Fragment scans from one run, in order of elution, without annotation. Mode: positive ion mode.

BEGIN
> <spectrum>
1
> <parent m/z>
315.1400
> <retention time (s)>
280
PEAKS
picco 102.0927: 0.073
picco 104.0111: 0.061
picco 120.0803: 0.073
picco 122.0622: 0.077
picco 124.0228: 0.063
picco 149.0612: 1.000
picco 150.0661: 0.053
picco 180.1041: 0.605
picco 189.1129: 0.051
picco 204.0317: 0.092
picco 222.0460: 0.071
picco 239.2461: 0.059
picco 240.0587: 0.228
picco 246.9920: 0.051
picco 258.0695: 0.071
picco 260.0768: 0.065
picco 270.1134: 0.063
picco 290.1617: 0.086
picco 301.1589: 0.132
picco 303.1723: 0.086
picco 313.2217: 0.053
picco 315.1389: 0.090
END

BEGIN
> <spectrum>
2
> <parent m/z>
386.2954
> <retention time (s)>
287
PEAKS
picco 85.0294: 0.804
picco 99.9876: 0.525
picco 105.0681: 0.607
picco 107.0524: 0.459
picco 109.1008: 1.000
picco 149.1358: 0.689
picco 181.1253: 0.344
picco 183.1745: 0.721
picco 215.0031: 0.344
picco 225.0993: 0.443
picco 263.8217: 0.443
picco 277.0940: 0.443
picco 313.2922: 0.492
picco 323.2407: 0.410
picco 325.1720: 0.393
picco 327.2147: 0.492
picco 331.9844: 0.492
picco 335.1330: 0.541
picco 356.9937: 0.443
picco 357.2617: 0.393
picco 366.2737: 0.377
picco 367.3438: 0.721
END

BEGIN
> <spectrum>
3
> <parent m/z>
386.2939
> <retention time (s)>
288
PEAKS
picco 85.0282: 0.100
picco 95.0845: 0.103
picco 109.1043: 0.152
picco 119.0882: 0.114
picco 147.1160: 0.124
picco 148.1140: 0.131
picco 171.1269: 0.128
picco 184.1384: 0.103
picco 211.1141: 0.103
picco 221.2060: 0.148
picco 224.9007: 0.090
picco 233.0476: 0.110
picco 296.0110: 0.093
picco 313.1177: 0.100
picco 359.2120: 0.090
picco 361.8674: 0.086
picco 365.1035: 0.097
picco 367.2117: 0.128
picco 369.2739: 0.117
picco 370.8679: 0.117
picco 384.2502: 0.086
picco 386.2947: 1.000
END

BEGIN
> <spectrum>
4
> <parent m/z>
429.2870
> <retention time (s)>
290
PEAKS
picco 137.0759: 0.060
picco 152.0099: 0.070
picco 154.8176: 0.104
picco 159.0680: 0.067
picco 165.0349: 0.058
picco 183.1107: 0.058
picco 187.0239: 0.060
picco 190.1736: 0.063
picco 241.1856: 0.065
picco 257.2116: 0.133
picco 263.9324: 0.060
picco 297.2437: 0.067
picco 321.2105: 0.065
picco 326.1914: 0.089
picco 359.1785: 0.063
picco 376.8893: 0.072
picco 378.1742: 0.060
picco 380.8837: 0.058
picco 382.0135: 0.060
picco 394.2618: 0.082
picco 411.2983: 0.087
picco 429.2852: 1.000
END

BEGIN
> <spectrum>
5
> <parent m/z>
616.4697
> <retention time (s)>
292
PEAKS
picco 117.0915: 0.351
picco 141.0218: 0.216
picco 175.1358: 0.486
picco 187.1469: 0.220
picco 203.1861: 0.204
picco 212.9180: 0.212
picco 243.9476: 0.180
picco 245.9408: 0.420
picco 254.9227: 0.180
picco 274.9378: 0.237
picco 290.9210: 0.273
picco 309.9553: 0.176
picco 365.3266: 0.265
picco 366.3288: 0.180
picco 383.3351: 1.000
picco 384.3391: 0.694
picco 393.9703: 0.473
picco 413.9844: 0.176
picco 476.0041: 0.245
picco 540.0135: 0.428
picco 558.0246: 0.359
picco 616.4703: 0.759
END

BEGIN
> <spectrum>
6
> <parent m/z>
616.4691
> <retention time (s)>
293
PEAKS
picco 117.0917: 0.477
picco 175.1361: 0.326
picco 182.9750: 0.202
picco 212.9174: 0.234
picco 227.9291: 0.257
picco 233.1715: 0.257
picco 245.9406: 0.385
picco 254.9296: 0.188
picco 265.9493: 0.234
picco 267.9432: 0.271
picco 274.9346: 0.216
picco 311.9480: 0.188
picco 383.3399: 0.404
picco 384.3310: 0.248
picco 393.9752: 0.229
picco 455.9972: 0.316
picco 476.0005: 0.376
picco 477.9854: 0.220
picco 540.0114: 0.339
picco 558.0245: 0.321
picco 599.4471: 0.257
picco 616.4662: 1.000
END

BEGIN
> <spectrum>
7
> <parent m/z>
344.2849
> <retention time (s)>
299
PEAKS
picco 85.0302: 0.179
picco 94.0339: 0.058
picco 95.0169: 0.094
picco 105.0353: 0.042
picco 106.0353: 0.044
picco 126.0989: 0.048
picco 163.0790: 0.084
picco 164.0759: 0.065
picco 202.9642: 0.036
picco 208.1465: 0.036
picco 229.0629: 0.036
picco 241.2406: 0.045
picco 264.9132: 0.048
picco 265.0753: 0.040
picco 283.2010: 0.047
picco 285.2152: 0.071
picco 319.6767: 0.039
picco 325.1906: 0.057
picco 325.2544: 0.042
picco 327.1988: 0.068
picco 342.2795: 0.068
picco 344.2816: 1.000
END

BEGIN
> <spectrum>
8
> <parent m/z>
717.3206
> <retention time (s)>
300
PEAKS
picco 108.0559: 0.062
picco 181.1068: 0.057
picco 185.1259: 0.064
picco 197.1084: 0.089
picco 199.9940: 0.084
picco 230.0275: 0.073
picco 238.9634: 0.064
picco 256.1451: 0.062
picco 272.1389: 0.059
picco 299.1422: 1.000
picco 300.1158: 0.071
picco 300.1426: 0.231
picco 327.1473: 0.103
picco 374.1598: 0.062
picco 424.1053: 0.078
picco 431.1786: 0.242
picco 449.9453: 0.066
picco 464.2241: 0.059
picco 585.2739: 0.123
picco 586.2645: 0.089
picco 698.0684: 0.068
picco 717.3223: 0.071
END

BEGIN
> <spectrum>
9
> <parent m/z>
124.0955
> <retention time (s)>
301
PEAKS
picco 119.0287: 1.000
END

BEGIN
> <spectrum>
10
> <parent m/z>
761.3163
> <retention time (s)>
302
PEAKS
picco 209.0810: 0.020
picco 212.1352: 0.026
picco 225.1055: 0.027
picco 239.1264: 0.029
picco 240.1276: 0.055
picco 241.1369: 0.022
picco 255.1288: 0.019
picco 269.1293: 0.026
picco 271.1437: 0.050
picco 287.1581: 0.019
picco 299.1423: 1.000
picco 300.0694: 0.021
picco 300.1473: 0.212
picco 301.1549: 0.032
picco 437.1958: 0.027
picco 475.0959: 0.035
picco 475.1743: 0.625
picco 476.1835: 0.292
picco 583.2601: 0.045
picco 585.2688: 0.043
picco 586.2823: 0.037
picco 759.2947: 0.026
END

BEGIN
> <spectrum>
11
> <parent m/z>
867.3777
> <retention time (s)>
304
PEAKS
picco 169.0981: 0.068
picco 227.0208: 0.081
picco 334.8556: 0.073
picco 340.3537: 0.065
picco 356.2755: 0.078
picco 397.1290: 0.070
picco 453.1724: 1.000
picco 454.1898: 0.146
picco 455.1932: 0.100
picco 471.9990: 0.062
picco 546.4340: 0.100
picco 554.6031: 0.065
picco 554.6464: 0.062
picco 556.2952: 0.073
picco 582.3986: 0.105
picco 585.6063: 0.062
picco 619.8510: 0.081
picco 730.0956: 0.068
picco 785.5715: 0.073
picco 814.1207: 0.073
picco 817.0292: 0.068
picco 840.9604: 0.081
END

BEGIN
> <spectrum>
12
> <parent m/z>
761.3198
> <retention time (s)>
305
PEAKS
picco 113.0308: 0.018
picco 184.1063: 0.023
picco 197.1070: 0.027
picco 213.1435: 0.021
picco 225.1069: 0.047
picco 226.1151: 0.023
picco 240.1015: 0.021
picco 257.1289: 0.028
picco 271.1498: 0.087
picco 297.1228: 0.033
picco 299.0814: 0.020
picco 299.1426: 1.000
picco 300.1463: 0.184
picco 465.2259: 0.019
picco 475.1749: 0.547
picco 476.1810: 0.141
picco 477.1806: 0.037
picco 583.2573: 0.041
picco 584.2766: 0.019
picco 585.2595: 0.020
picco 759.2864: 0.037
picco 761.3221: 0.022
END

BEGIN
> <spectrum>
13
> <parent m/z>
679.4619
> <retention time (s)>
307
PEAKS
picco 117.0996: 0.067
picco 159.0151: 0.076
picco 180.1023: 0.062
picco 227.9414: 0.052
picco 287.1438: 0.062
picco 299.1436: 0.095
picco 319.0892: 0.055
picco 329.1295: 0.102
picco 337.1076: 0.162
picco 375.2000: 0.067
picco 416.8730: 0.057
picco 453.6909: 0.095
picco 495.5151: 0.062
picco 501.3695: 0.071
picco 532.2480: 0.055
picco 572.2608: 0.057
picco 588.1740: 0.074
picco 595.2699: 0.062
picco 598.5980: 0.057
picco 633.6863: 0.074
picco 641.6339: 0.064
picco 679.4689: 1.000
END

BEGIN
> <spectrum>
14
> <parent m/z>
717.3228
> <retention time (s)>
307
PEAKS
picco 158.9686: 0.102
picco 186.1204: 0.076
picco 253.1369: 0.125
picco 265.1676: 0.089
picco 281.9628: 0.102
picco 288.1320: 0.060
picco 299.1431: 1.000
picco 300.1474: 0.339
picco 301.1513: 0.057
picco 309.1055: 0.063
picco 400.1421: 0.104
picco 413.9013: 0.065
picco 431.1848: 0.248
picco 432.1925: 0.125
picco 451.2559: 0.057
picco 523.3519: 0.065
picco 523.9249: 0.073
picco 534.8847: 0.068
picco 585.2697: 0.269
picco 586.2595: 0.063
picco 673.9948: 0.094
picco 714.3967: 0.070
END

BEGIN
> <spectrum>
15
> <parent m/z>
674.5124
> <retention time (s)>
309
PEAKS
picco 95.0735: 0.192
picco 99.0435: 0.192
picco 117.0954: 0.762
picco 150.0304: 0.300
picco 175.1358: 0.461
picco 233.1770: 0.246
picco 256.0180: 0.192
picco 265.1475: 0.192
picco 273.0309: 0.246
picco 292.9755: 0.254
picco 304.2620: 0.192
picco 311.9571: 0.323
picco 316.1459: 0.215
picco 384.9140: 0.300
picco 466.3614: 0.323
picco 481.1116: 0.238
picco 515.0103: 0.254
picco 520.9887: 0.231
picco 612.0510: 0.285
picco 631.0749: 0.192
picco 657.4962: 0.362
picco 674.5076: 1.000
END

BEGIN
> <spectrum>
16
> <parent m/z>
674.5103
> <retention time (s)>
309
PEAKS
picco 101.0893: 0.132
picco 117.0929: 0.224
picco 120.0495: 0.148
picco 131.0719: 0.096
picco 175.1334: 0.256
picco 176.1342: 0.140
picco 183.1501: 0.120
picco 218.9760: 0.104
picco 233.1804: 0.444
picco 246.9366: 0.144
picco 355.0956: 0.112
picco 358.1626: 0.132
picco 367.2734: 0.220
picco 375.7185: 0.164
picco 503.9826: 0.112
picco 564.9356: 0.108
picco 607.0569: 0.112
picco 653.2927: 0.104
picco 657.4845: 0.216
picco 658.4592: 0.168
picco 671.0361: 0.128
picco 674.5192: 1.000
END

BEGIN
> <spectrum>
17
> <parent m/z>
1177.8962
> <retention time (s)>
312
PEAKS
picco 175.1509: 0.013
picco 181.1243: 0.013
picco 195.1429: 0.019
picco 215.1816: 0.017
picco 221.1562: 0.016
picco 243.2132: 0.013
picco 247.1709: 0.013
picco 275.2045: 0.028
picco 321.2628: 0.014
picco 339.2711: 0.035
picco 357.2831: 1.000
picco 358.2859: 0.269
picco 359.2880: 0.030
picco 375.2931: 0.102
picco 376.2967: 0.027
picco 393.3054: 0.015
picco 749.5778: 0.015
picco 767.5881: 0.013
picco 785.6013: 0.279
picco 786.6014: 0.151
picco 787.6078: 0.054
picco 788.6042: 0.013
END

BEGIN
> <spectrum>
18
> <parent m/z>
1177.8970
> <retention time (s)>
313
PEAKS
picco 161.1327: 0.020
picco 175.1535: 0.022
picco 201.1601: 0.019
picco 235.1684: 0.022
picco 247.1757: 0.037
picco 257.2309: 0.031
picco 309.1282: 0.031
picco 321.2591: 0.021
picco 357.2816: 1.000
picco 358.2867: 0.226
picco 359.2905: 0.042
picco 360.2834: 0.027
picco 375.2951: 0.106
picco 376.2980: 0.019
picco 415.2901: 0.027
picco 544.0175: 0.024
picco 749.5823: 0.019
picco 750.5815: 0.020
picco 784.3047: 0.033
picco 785.6014: 0.299
picco 786.5958: 0.127
picco 787.6047: 0.065
END

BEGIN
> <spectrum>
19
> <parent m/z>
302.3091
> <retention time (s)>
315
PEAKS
picco 88.0772: 0.051
picco 170.0713: 0.057
picco 177.1397: 0.041
picco 185.1314: 0.057
picco 189.9483: 0.047
picco 215.0939: 0.047
picco 229.0961: 0.047
picco 234.1452: 0.053
picco 281.8934: 0.057
picco 282.2742: 0.053
picco 283.1595: 0.051
picco 284.3095: 0.076
picco 285.0735: 0.045
picco 286.0744: 0.033
picco 287.1906: 0.037
picco 292.1415: 0.051
picco 292.2106: 0.037
picco 293.0894: 0.072
picco 293.8074: 0.037
picco 302.3083: 1.000
END

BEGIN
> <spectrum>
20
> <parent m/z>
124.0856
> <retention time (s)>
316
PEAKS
picco 83.0605: 0.028
picco 84.9612: 0.060
picco 124.0881: 1.000
END

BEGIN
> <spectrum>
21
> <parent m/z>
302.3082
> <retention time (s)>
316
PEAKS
picco 113.0606: 0.073
picco 147.0861: 0.080
picco 160.0078: 0.083
picco 179.0898: 0.090
picco 187.1115: 0.090
picco 193.1006: 0.090
picco 194.9804: 0.070
picco 201.0177: 0.126
picco 201.1258: 0.083
picco 216.0239: 0.070
picco 218.1022: 0.086
picco 222.0734: 0.093
picco 228.0287: 0.076
picco 232.9320: 0.066
picco 235.0656: 0.063
picco 239.0924: 0.076
picco 254.2827: 0.066
picco 261.9267: 0.090
picco 262.0306: 0.063
picco 300.1594: 0.123
picco 300.2931: 0.106
picco 302.3090: 1.000
END

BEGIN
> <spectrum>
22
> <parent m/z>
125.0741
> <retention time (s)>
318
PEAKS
picco 84.9581: 0.511
picco 97.0309: 0.364
picco 102.9719: 0.682
picco 125.0704: 1.000
END

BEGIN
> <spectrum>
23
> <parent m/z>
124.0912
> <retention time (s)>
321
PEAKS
picco 83.0596: 0.048
picco 84.0801: 0.070
picco 96.0465: 0.038
picco 124.0878: 1.000
END

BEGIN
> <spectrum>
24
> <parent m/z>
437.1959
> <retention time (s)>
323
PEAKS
picco 85.1003: 0.093
picco 109.1034: 0.077
picco 138.0916: 0.068
picco 147.1164: 0.102
picco 178.0303: 0.071
picco 197.0081: 0.059
picco 226.0444: 0.065
picco 262.1828: 0.077
picco 281.0219: 0.093
picco 295.2284: 0.099
picco 299.2739: 0.083
picco 317.1148: 0.102
picco 328.8901: 0.071
picco 333.9565: 0.065
picco 337.1036: 0.083
picco 343.1130: 0.074
picco 373.2401: 0.068
picco 375.2171: 0.062
picco 401.1550: 0.077
picco 412.7226: 0.096
picco 434.8569: 0.062
picco 437.1979: 1.000
END

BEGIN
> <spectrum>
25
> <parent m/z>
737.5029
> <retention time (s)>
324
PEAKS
picco 86.0983: 0.029
picco 117.0916: 0.030
picco 160.9865: 0.029
picco 165.9028: 0.032
picco 179.0587: 0.027
picco 189.9457: 0.041
picco 240.0240: 0.035
picco 296.8441: 0.038
picco 309.1263: 0.038
picco 339.0115: 0.031
picco 456.8507: 0.027
picco 463.2946: 0.035
picco 507.3510: 0.031
picco 516.3211: 0.039
picco 519.4976: 0.031
picco 534.8298: 0.030
picco 608.3572: 0.041
picco 623.4560: 0.043
picco 666.0627: 0.033
picco 733.5629: 0.038
picco 734.5743: 0.035
picco 737.5084: 1.000
END

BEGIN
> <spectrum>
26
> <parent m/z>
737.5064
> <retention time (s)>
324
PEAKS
picco 226.1487: 0.017
picco 251.1279: 0.016
picco 337.1112: 0.015
picco 348.0126: 0.016
picco 393.2638: 0.015
picco 396.1348: 0.015
picco 418.1667: 0.015
picco 419.2139: 0.025
picco 428.1961: 0.025
picco 568.9537: 0.014
picco 576.2398: 0.016
picco 594.8019: 0.015
picco 614.0154: 0.020
picco 628.9267: 0.015
picco 652.9357: 0.017
picco 691.8394: 0.015
picco 695.0791: 0.015
picco 717.5292: 0.015
picco 734.5537: 0.017
picco 734.9786: 0.025
picco 735.5818: 0.015
picco 737.5071: 1.000
END

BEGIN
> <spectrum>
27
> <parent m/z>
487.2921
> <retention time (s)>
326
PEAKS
picco 85.0282: 0.071
picco 95.0515: 0.054
picco 106.0474: 0.042
picco 133.9700: 0.046
picco 162.1131: 0.093
picco 196.0401: 0.046
picco 214.0156: 0.044
picco 219.0466: 0.042
picco 247.0952: 0.065
picco 341.9100: 0.058
picco 373.1840: 0.056
picco 401.1955: 0.044
picco 401.3601: 0.048
picco 405.1700: 0.048
picco 425.7662: 0.048
picco 429.2795: 0.046
picco 443.1999: 0.044
picco 447.2943: 0.060
picco 462.2188: 0.065
picco 465.2088: 0.058
picco 484.2932: 0.050
picco 487.2926: 1.000
END

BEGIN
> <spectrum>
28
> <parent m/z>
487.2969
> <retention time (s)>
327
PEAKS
picco 155.0045: 0.087
picco 217.9714: 0.111
picco 231.1716: 0.071
picco 236.2430: 0.076
picco 290.0150: 0.065
picco 313.2083: 0.065
picco 320.8906: 0.087
picco 339.9857: 0.062
picco 351.1942: 0.065
picco 390.1693: 0.076
picco 394.8744: 0.062
picco 402.0286: 0.076
picco 413.2903: 0.073
picco 423.1846: 0.065
picco 426.1920: 0.062
picco 427.2367: 0.076
picco 429.1584: 0.065
picco 437.1934: 0.073
picco 452.9868: 0.084
picco 457.0508: 0.087
picco 485.2707: 0.076
picco 487.3014: 1.000
END

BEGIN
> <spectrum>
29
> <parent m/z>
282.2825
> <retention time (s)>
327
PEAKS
picco 81.0654: 0.050
picco 82.9466: 0.045
picco 87.9859: 0.040
picco 95.0868: 0.050
picco 97.0636: 0.050
picco 117.0429: 0.114
picco 125.1017: 0.083
picco 151.0802: 0.064
picco 154.1669: 0.045
picco 163.1123: 0.067
picco 177.1179: 0.055
picco 182.1081: 0.045
picco 220.9283: 0.057
picco 228.9363: 0.050
picco 248.2087: 0.055
picco 257.0132: 0.074
picco 263.2401: 0.117
picco 264.2706: 0.098
picco 272.0681: 0.076
picco 272.1390: 0.045
picco 274.1606: 0.052
picco 282.2849: 1.000
END

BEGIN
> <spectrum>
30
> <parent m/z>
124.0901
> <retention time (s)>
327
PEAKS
picco 83.0632: 0.062
picco 84.9600: 0.046
picco 107.0633: 0.036
picco 124.0879: 1.000
END

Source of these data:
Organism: Homo sapiens
MS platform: impact
Method: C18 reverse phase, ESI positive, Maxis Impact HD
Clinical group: healthy
Time: day 12
Material: feces
Extract: ethanol-water (9:1)
Project: Malawi Legume Study
Repository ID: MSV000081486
